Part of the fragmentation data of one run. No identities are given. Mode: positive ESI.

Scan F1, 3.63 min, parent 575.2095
105.0352(90); 129.0697(85); 160.0415(183); 227.1641(122); 233.0777(132);
249.1128(81); 261.1060(203); 262.1232(124); 263.1198(112); 267.1543(107);
283.1283(74); 287.0555(400); 288.0552(118); 301.1316(219); 314.6585(86);
337.1057(600); 352.0228(92); 365.1345(478); 366.1469(103); 416.0606(88);
437.0816(85); 575.2120(999)

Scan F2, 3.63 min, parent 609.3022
267.1545(999); 268.1607(123); 269.1581(37); 365.1353(132); 366.1329(48)

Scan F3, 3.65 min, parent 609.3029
267.1195(37); 267.1547(999); 268.1596(161); 337.1044(53); 365.1341(183);
366.1355(30)

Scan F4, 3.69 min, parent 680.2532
337.1038(466); 338.1071(114); 365.1342(999); 366.1372(251); 367.1427(35)

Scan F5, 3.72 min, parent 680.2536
337.1027(477); 338.1047(90); 365.1339(999); 366.1361(231); 367.1398(34)

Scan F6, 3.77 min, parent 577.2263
160.0381(31); 205.0830(47); 206.0591(30); 233.0767(53); 235.1277(30);
261.1079(122); 262.1168(47); 263.1216(36); 265.1406(689); 266.1499(46);
267.1521(48); 322.0347(30); 337.1039(486); 338.1053(148); 350.0076(30);
365.1354(647); 366.1397(130); 367.1412(49); 391.2382(31); 445.1736(41);
446.1871(29); 577.2231(999)

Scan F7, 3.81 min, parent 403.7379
89.0587(289); 133.0866(999); 163.0755(244); 167.0680(213); 177.1125(414);
201.0910(182); 203.0601(177); 207.1390(157); 217.0838(254); 218.1021(148);
221.1358(169); 251.0719(152); 277.0945(312); 283.1782(183); 319.3987(157);
323.1260(198); 325.1015(158); 331.1091(242); 337.1126(169); 361.0631(189);
368.1147(149); 381.1871(233)

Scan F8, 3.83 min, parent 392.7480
91.0563(407); 105.0299(423); 133.0872(886); 137.0622(999); 151.0399(344);
163.0781(817); 174.0585(347); 177.1094(337); 183.0738(473); 187.0678(546);
208.0683(430); 216.0854(423); 233.0482(354); 235.1210(413); 252.0852(509);
260.1072(380); 263.0547(380); 298.1920(364); 305.1009(337); 337.1169(347);
346.1635(400); 375.1693(344)

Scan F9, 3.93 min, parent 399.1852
97.0263(45); 149.0850(40); 155.0549(72); 163.0722(44); 191.0756(210);
193.0702(107); 211.0867(418); 212.0844(97); 213.0738(73); 227.0568(66);
229.0905(999); 230.0963(132); 231.0878(102); 233.1643(52); 245.0718(87);
247.1015(659); 248.1031(140); 249.0968(140); 263.0767(44); 381.1726(109);
383.1951(42); 399.1887(105)

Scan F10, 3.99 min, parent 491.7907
89.0586(313); 124.0817(65); 133.0849(999); 144.0766(241); 166.0911(221);
168.1034(75); 175.0763(94); 177.1114(451); 188.1061(91); 219.1183(83);
221.1384(132); 222.1432(92); 259.0887(89); 268.0956(129); 283.1733(245);
309.1695(98); 310.1073(68); 337.1082(109); 393.2126(64); 422.1084(76);
430.2090(67); 489.3007(106)

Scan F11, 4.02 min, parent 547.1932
181.0493(70); 233.0776(150); 337.1029(999); 338.1065(224)

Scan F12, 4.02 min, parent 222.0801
85.0156(40); 91.0546(49); 105.0339(665); 106.0387(96); 120.0379(61);
145.0105(45); 146.0107(36); 147.0466(84); 149.0615(126); 163.0238(169);
164.0271(51); 165.0582(57); 181.0345(270); 182.0344(66); 199.0440(999);
200.0468(282); 201.0434(217); 202.0411(37); 207.0457(53); 208.0531(53);
215.0244(81); 217.0630(56)

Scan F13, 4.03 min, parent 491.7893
107.0503(156); 133.0662(197); 133.0828(147); 149.0597(138); 177.1118(147);
181.0482(601); 182.0508(124); 185.0795(136); 233.0765(323); 267.0529(268);
269.0900(183); 275.0670(126); 279.0707(692); 280.0713(368); 281.0668(349);
281.1335(146); 285.0182(134); 285.0633(607); 296.0725(200); 303.0304(372);
388.1084(999); 459.1287(167)

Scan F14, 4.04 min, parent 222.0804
105.0331(639); 106.0396(43); 129.0388(39); 147.0484(31); 149.0608(180);
163.0224(140); 165.0180(35); 165.0602(64); 167.0586(35); 173.0170(34);
181.0330(356); 182.0367(90); 183.0327(70); 189.0366(62); 190.0492(30);
199.0447(999); 200.0461(189); 201.0410(88); 207.0515(100); 209.0457(45)

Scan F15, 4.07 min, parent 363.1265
105.0339(335); 133.0625(151); 149.0600(317); 150.0615(126); 163.0753(999);
164.0777(228); 208.9392(97); 215.0206(237); 224.0775(117); 225.0591(97);
225.1580(100); 231.0894(96); 245.0675(136); 258.0858(223); 261.1229(126);
267.0529(335); 267.0873(247); 269.0760(132); 271.1135(102); 285.0645(250);
289.0870(124); 307.0791(104)

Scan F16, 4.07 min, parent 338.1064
105.0333(546); 106.0379(131); 145.0170(61); 149.0589(152); 160.9907(280);
161.9952(59); 163.0273(157); 179.0006(229); 180.0021(97); 181.0385(158);
197.0110(522); 198.0141(114); 199.0452(90); 207.0539(79); 215.0216(999);
216.0259(249); 233.0344(95); 250.0432(56); 267.0503(144); 268.0550(79);
285.0619(230); 286.0657(93)

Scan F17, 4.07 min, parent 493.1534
107.0495(179); 133.0647(149); 151.0378(79); 181.0510(372); 185.0812(142);
191.1035(78); 215.0232(175); 233.0780(103); 267.0537(286); 279.0749(85);
280.0706(162); 281.0694(152); 281.1348(95); 281.1692(117); 285.0138(123);
285.0640(947); 286.0673(89); 297.1447(190); 303.0298(999); 311.0781(113);
388.1050(389); 459.1296(177)

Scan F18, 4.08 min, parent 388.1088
105.0340(580); 106.0375(80); 149.0594(309); 150.0643(52); 158.0968(60);
160.9923(125); 179.0017(50); 181.0524(110); 197.0087(62); 203.0710(50);
215.0188(156); 230.0688(111); 249.0410(125); 267.0509(540); 268.0544(83);
272.1207(50); 282.0827(999); 283.0811(88); 285.0636(429); 286.0672(71);
371.0768(260); 375.0686(48)

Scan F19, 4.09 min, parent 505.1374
160.9878(141); 163.0263(91); 178.9982(197); 181.0466(121); 197.0128(405);
215.0233(973); 216.0230(168); 233.0298(128); 233.0748(253); 249.0418(349);
267.0539(718); 268.0565(147); 285.0639(999); 293.1323(142); 293.1779(134);
295.0452(524); 295.1523(527); 296.1534(178); 313.0572(604); 314.0552(129);
316.0265(86); 363.0820(82)

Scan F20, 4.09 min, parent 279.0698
91.0556(89); 93.0445(97); 105.0338(365); 107.0883(82); 117.0675(98);
121.0241(93); 149.0920(96); 163.0238(213); 165.0694(131); 168.0160(95);
171.1031(108); 173.0449(78); 181.0363(196); 183.0441(87); 197.0106(157);
199.0441(999); 200.0484(241); 201.0435(159); 207.0498(108); 215.0234(109);
251.0837(76); 252.0422(85)

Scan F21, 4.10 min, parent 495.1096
107.0515(147); 133.0625(58); 149.0572(59); 151.0388(999); 152.0428(137);
153.0542(124); 154.0571(89); 160.9891(53); 169.0480(83); 181.0493(86);
185.0791(338); 186.0907(83); 197.0142(72); 215.0202(101); 249.0432(188);
261.1289(54); 267.0570(230); 285.0219(50); 285.0650(375); 295.0734(122);
297.1465(57); 303.0308(98)

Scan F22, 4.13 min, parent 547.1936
233.0777(146); 337.1037(999); 338.1066(159)

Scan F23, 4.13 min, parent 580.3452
89.0604(279); 133.0854(999); 134.0876(155); 166.0889(203); 177.1118(537);
178.1142(139); 188.1005(326); 210.1155(129); 221.1394(283); 222.1400(152);
254.1437(206); 267.1538(514); 283.1708(213); 309.1910(206); 337.1036(724);
338.1098(193); 365.1356(226); 366.1362(409); 367.1418(298); 398.2426(118);
481.2563(141); 580.3419(118)

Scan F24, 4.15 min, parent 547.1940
233.0778(142); 337.1033(999); 338.1068(186); 339.1115(38)

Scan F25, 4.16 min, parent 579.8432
89.0605(415); 133.0851(610); 144.0801(79); 166.0885(95); 167.1002(71);
177.1091(171); 195.1200(85); 221.1373(288); 233.0794(131); 263.0899(157);
263.1299(95); 265.1340(205); 267.1572(377); 268.1672(73); 283.1755(317);
337.1025(999); 338.1003(85); 365.1356(403); 366.1370(368); 367.1431(241);
391.0787(77); 442.7552(73)

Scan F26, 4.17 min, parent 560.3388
134.0942(73); 149.0614(71); 153.1308(81); 167.0693(67); 188.1025(64);
233.0736(92); 235.1652(59); 247.0973(61); 263.0688(70); 277.1138(62);
279.1640(68); 291.1538(60); 305.2441(74); 321.1884(62); 328.1329(78);
337.0998(999); 349.1938(71); 351.1819(104); 365.1398(80); 386.1356(73);
439.2211(70); 452.9887(62)

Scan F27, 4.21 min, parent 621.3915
89.0618(52); 133.0862(470); 147.1018(44); 177.1100(175); 181.0538(93);
210.1133(42); 221.1357(114); 231.1590(42); 239.1497(64); 277.1030(999);
278.2028(42); 281.1617(60); 307.1672(47); 309.1234(61); 328.2046(51);
337.1049(152); 365.1377(186); 366.1315(103); 369.0915(46); 471.0390(46);
487.3065(48); 619.8002(45)

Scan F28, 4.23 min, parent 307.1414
105.0352(59); 155.0377(78); 173.0484(197); 191.0583(229); 192.0613(44);
209.0688(999); 210.0711(118); 215.0172(35); 227.0793(96); 305.1474(32)

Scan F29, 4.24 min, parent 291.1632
96.0721(42); 105.0343(80); 135.0726(36); 137.0584(36); 139.0588(73);
144.0931(39); 155.0389(64); 157.0693(83); 173.0472(52); 175.0794(302);
176.0844(35); 177.0805(36); 191.0580(126); 193.0911(999); 194.0948(190);
194.1396(35); 195.0913(162); 199.0540(50); 209.0702(262); 231.1058(183);
257.1360(49); 273.1475(49)

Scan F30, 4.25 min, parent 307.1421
91.0526(45); 94.0372(48); 105.0368(57); 105.0691(56); 109.1177(42);
116.0053(57); 150.0583(39); 151.0446(39); 152.0226(44); 155.0374(134);
173.0456(174); 178.9976(46); 182.1083(39); 191.0574(350); 197.0237(58);
199.0412(41); 209.0687(999); 210.0731(139); 211.0647(80); 227.0808(89);
260.9258(51); 305.1258(44)

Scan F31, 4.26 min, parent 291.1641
105.0718(110); 139.0604(131); 142.0777(107); 145.0153(76); 157.0684(96);
175.0821(221); 176.0841(99); 177.0749(129); 178.9945(79); 191.0566(285);
193.0922(999); 193.1192(119); 194.0881(223); 195.0913(170); 209.0667(280);
213.0576(76); 213.0978(134); 215.0188(126); 227.0784(121); 231.1127(161);
273.1487(277); 275.1434(82)

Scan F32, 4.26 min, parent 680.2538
337.1043(570); 338.1076(122); 365.1352(999); 366.1389(205); 367.1405(72)

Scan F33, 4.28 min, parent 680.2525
133.0882(32); 243.1039(43); 337.1030(526); 338.1094(88); 365.1342(999);
366.1365(225); 367.1440(31)

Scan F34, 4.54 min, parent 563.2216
107.0439(47); 145.1008(47); 197.0774(52); 231.1347(47); 233.0716(42);
245.1079(37); 247.0900(139); 249.1463(48); 251.1228(48); 251.1742(37);
267.1051(38); 279.1247(37); 304.8849(40); 337.1026(999); 338.1088(171);
350.1600(42); 365.1356(44); 375.1053(47); 425.4409(37); 443.2373(47);
467.1878(46); 469.9970(46)

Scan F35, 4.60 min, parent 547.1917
233.0795(190); 337.1045(999); 338.1077(224)

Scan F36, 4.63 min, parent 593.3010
91.0575(39); 107.0519(40); 132.0796(47); 133.0851(36); 183.1191(32);
188.0976(35); 247.0545(35); 249.1464(38); 251.1628(42); 252.1626(55);
277.1801(56); 280.0523(33); 281.1661(45); 337.1013(144); 338.1084(49);
365.1346(999); 366.1368(212); 367.1400(44); 381.0719(34); 404.9992(33);
416.1592(32); 534.3093(35)

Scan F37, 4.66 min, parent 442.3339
105.0313(86); 128.0827(82); 146.0726(112); 157.0699(79); 166.9525(98);
194.0043(85); 197.0498(73); 201.9876(102); 233.0790(999); 234.0778(176);
235.1102(81); 238.0776(117); 240.9085(83); 242.0753(117); 253.1969(80);
261.1393(73); 267.1397(79); 286.7108(85); 302.0558(74); 325.1819(105);
343.0880(78); 390.0603(88)

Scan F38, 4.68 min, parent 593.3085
157.1023(42); 243.0972(52); 245.1310(50); 249.1499(39); 251.1663(48);
265.1846(43); 277.1702(54); 281.1283(66); 286.0676(67); 337.1028(215);
338.1023(52); 351.1740(47); 364.0440(44); 365.0939(54); 365.1354(999);
365.1838(64); 366.1401(320); 367.1300(51); 391.2190(46); 429.1849(45);
531.4976(48); 591.2391(41)

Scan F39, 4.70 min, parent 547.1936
233.0799(108); 234.0828(35); 261.1096(50); 305.1664(33); 335.1819(33);
337.1033(999); 338.1087(151)

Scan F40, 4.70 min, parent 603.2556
261.1101(160); 365.1351(999); 366.1379(171)

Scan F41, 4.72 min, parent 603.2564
261.1068(148); 365.1350(999); 366.1381(182)

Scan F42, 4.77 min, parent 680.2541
337.1041(481); 338.1086(105); 365.1337(999); 366.1371(219)

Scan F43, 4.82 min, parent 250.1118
105.0338(560); 106.0361(154); 117.0366(82); 124.0111(41); 135.0494(138);
136.0489(103); 152.0578(49); 163.0720(46); 181.0351(135); 182.0356(71);
199.0428(999); 200.0435(111); 201.0409(119); 203.0513(114); 204.0576(65);
211.0223(43); 221.0666(322); 235.0474(51); 239.0753(523); 240.0770(95);
241.0775(43); 242.0766(72)

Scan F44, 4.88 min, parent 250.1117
91.0523(54); 105.0333(770); 135.0493(93); 157.0296(50); 163.0233(93);
163.0731(190); 165.0278(53); 175.0816(88); 181.0322(174); 199.0442(999);
200.0490(177); 201.0397(264); 203.0519(67); 206.0579(67); 215.0239(96);
221.0621(252); 222.0652(160); 233.0305(56); 237.0569(284); 239.0727(497);
240.0802(160); 241.0772(60)

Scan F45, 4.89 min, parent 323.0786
105.0302(94); 106.0423(72); 107.0876(78); 115.0524(81); 121.0266(77);
144.0678(88); 160.9888(185); 161.9947(65); 163.1136(64); 165.9918(88);
167.1045(58); 175.0041(85); 179.0014(438); 183.0275(66); 197.0111(361);
202.0138(168); 205.0616(63); 215.0223(999); 223.1476(66); 229.0381(78);
235.0325(77); 295.0815(91)

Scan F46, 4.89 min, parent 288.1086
105.0334(225); 124.0465(125); 133.0988(83); 136.0636(95); 147.0323(81);
149.0601(126); 151.0297(77); 160.9950(311); 169.0504(78); 175.1207(85);
179.0021(122); 197.0096(347); 199.0375(79); 205.0412(107); 209.0575(78);
215.0237(999); 216.0289(86); 218.0932(79); 225.0613(242); 233.0312(103);
247.0792(80); 277.0690(89)

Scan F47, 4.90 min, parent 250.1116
105.0333(689); 117.0423(104); 135.0503(130); 137.0472(203); 145.0132(106);
163.0306(70); 169.0724(84); 173.0144(81); 174.0176(65); 181.0336(328);
182.0327(137); 199.0446(865); 200.0464(318); 201.0428(236); 203.0512(200);
219.0512(115); 221.0661(270); 222.0641(187); 237.0611(385); 238.0601(84);
239.0750(999); 240.0784(193)

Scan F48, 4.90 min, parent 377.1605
105.0334(214); 106.0381(42); 136.0630(74); 145.0695(72); 160.9899(99);
179.0014(94); 191.0582(88); 197.0117(233); 197.0812(418); 206.0860(104);
209.0676(220); 215.0224(612); 216.0246(59); 255.0536(60); 258.1008(999);
259.1002(62); 277.0728(227); 289.1333(47); 295.0847(622); 307.1391(54);
313.0945(428); 314.0940(42)

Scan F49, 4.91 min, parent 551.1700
160.9928(130); 163.0714(79); 179.0013(258); 197.0092(269); 215.0205(490);
217.0278(77); 219.0305(106); 233.0312(79); 255.0585(132); 261.1151(187);
277.0822(100); 295.0851(699); 311.0756(85); 313.0513(206); 313.0953(999);
314.1023(91); 331.0603(666); 332.0648(124); 333.0610(231); 399.1074(125);
417.1250(136); 515.1924(229)

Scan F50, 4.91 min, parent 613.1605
137.0946(70); 199.0468(79); 206.0661(65); 253.0146(88); 254.0062(84);
261.1092(252); 271.0143(160); 287.1593(69); 295.0829(93); 299.1126(100);
313.0918(323); 353.0417(72); 355.0473(91); 373.0700(126); 375.0399(720);
375.1829(98); 375.2191(81); 377.2163(115); 387.2100(78); 393.0547(999);
394.0549(338); 395.0483(77)

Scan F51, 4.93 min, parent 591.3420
105.0348(35); 231.1080(73); 253.1237(30); 261.1089(999); 262.1144(103);
263.1167(44); 271.1371(108); 317.1935(38); 335.2074(120); 336.2033(40);
351.2124(51); 353.2242(798); 353.2777(39); 354.2301(204); 355.2112(44);
371.2237(200); 372.2325(70)

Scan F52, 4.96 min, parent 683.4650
247.0797(47); 271.1400(55); 322.1375(31); 337.1021(147); 338.1002(113);
339.1091(47); 353.2278(999); 354.2331(208); 355.2292(55); 365.1342(424);
366.1375(357); 367.1438(89); 369.1964(75); 371.2244(237); 372.2211(90);
387.2074(112); 388.2134(37); 445.2321(74)

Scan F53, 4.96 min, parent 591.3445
149.0271(38); 215.0567(40); 253.1206(35); 261.1086(832); 262.1126(209);
269.1234(57); 271.1352(37); 305.1716(45); 335.2019(105); 337.0967(43);
345.0959(36); 351.2088(85); 353.2300(999); 354.2304(120); 365.1342(62);
371.2270(167); 379.1186(37); 387.1952(39); 388.1418(36); 399.1861(35);
409.1848(40); 571.1295(40)

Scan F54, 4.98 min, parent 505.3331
222.0998(49); 237.1363(47); 239.0782(46); 258.9868(49); 261.1092(293);
265.1313(133); 265.1703(50); 267.1125(57); 267.1556(275); 268.1482(48);
278.1226(45); 281.1050(47); 294.1660(58); 312.1215(45); 354.1736(47);
397.1882(48); 407.1976(54); 422.2450(47); 461.9298(50); 503.2935(49);
503.3266(46); 505.3333(999)

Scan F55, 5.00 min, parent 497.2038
259.0924(479); 260.0969(43); 261.1080(999); 262.1125(110); 317.1358(34);
377.1596(38); 437.1776(51)

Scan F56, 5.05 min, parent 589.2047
143.1071(32); 149.1236(32); 150.0667(30); 231.1694(31); 239.0757(32);
261.1064(46); 275.0862(286); 337.1046(999); 337.1693(45); 338.1053(154);
351.2160(55); 353.2294(32); 365.1318(47); 371.2300(35); 379.1617(31);
420.7409(34); 482.9292(39); 489.2774(33)

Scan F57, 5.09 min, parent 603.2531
259.0909(118); 261.1085(126); 262.1108(33); 337.1112(31); 365.1350(999);
366.1389(185)

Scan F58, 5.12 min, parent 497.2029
105.0320(40); 155.9711(40); 197.0096(43); 197.1021(41); 215.0208(39);
233.0767(56); 235.1316(248); 245.1881(38); 259.0936(999); 260.0952(229);
261.1085(969); 261.1833(47); 262.1109(43); 287.1244(38); 317.1352(81);
329.0682(38); 365.1358(67); 377.1505(94); 380.0234(37); 402.1342(49);
437.1755(168); 438.1789(70)

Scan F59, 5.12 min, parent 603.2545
259.0933(126); 260.0947(34); 261.1057(135); 262.1099(67); 337.1066(32);
365.1334(999); 366.1404(187); 367.1400(31)

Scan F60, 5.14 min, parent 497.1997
105.0324(92); 117.0724(89); 147.0614(97); 156.0883(67); 173.0935(69);
216.0262(74); 235.1349(68); 259.0945(726); 260.0957(99); 261.1113(999);
261.1957(68); 262.1133(170); 267.1544(77); 285.0387(66); 304.0299(71);
317.1344(175); 318.1407(136); 337.0828(75); 377.1556(270); 431.2368(75);
437.1733(290); 497.2050(158)

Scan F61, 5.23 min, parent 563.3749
105.0315(18); 142.9415(19); 151.0473(22); 157.0795(24); 161.0545(18);
209.1114(18); 233.0726(35); 261.0682(19); 296.0367(26); 329.0898(20);
337.1010(124); 338.0879(22); 339.1362(25); 345.0515(18); 351.0708(19);
354.1960(20); 365.1419(29); 378.1896(17); 380.1190(18); 390.1188(21);
561.3434(35); 563.3738(999)

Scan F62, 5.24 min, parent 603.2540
107.0474(111); 149.0578(47); 189.1283(70); 213.0936(30); 261.1096(213);
262.1061(39); 283.1670(62); 337.0997(113); 338.1057(48); 365.1359(999);
366.1413(111)

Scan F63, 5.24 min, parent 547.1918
233.0752(143); 234.0814(39); 261.1082(33); 335.1864(36); 337.1040(999);
338.1065(197)

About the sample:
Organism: Homo sapiens
Mass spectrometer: maXis
Study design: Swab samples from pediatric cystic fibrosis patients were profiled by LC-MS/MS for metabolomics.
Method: maXis LC-MS/MS
Clinical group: pediatric cystic fibrosis
Title: Pediatric CF samples
Accession: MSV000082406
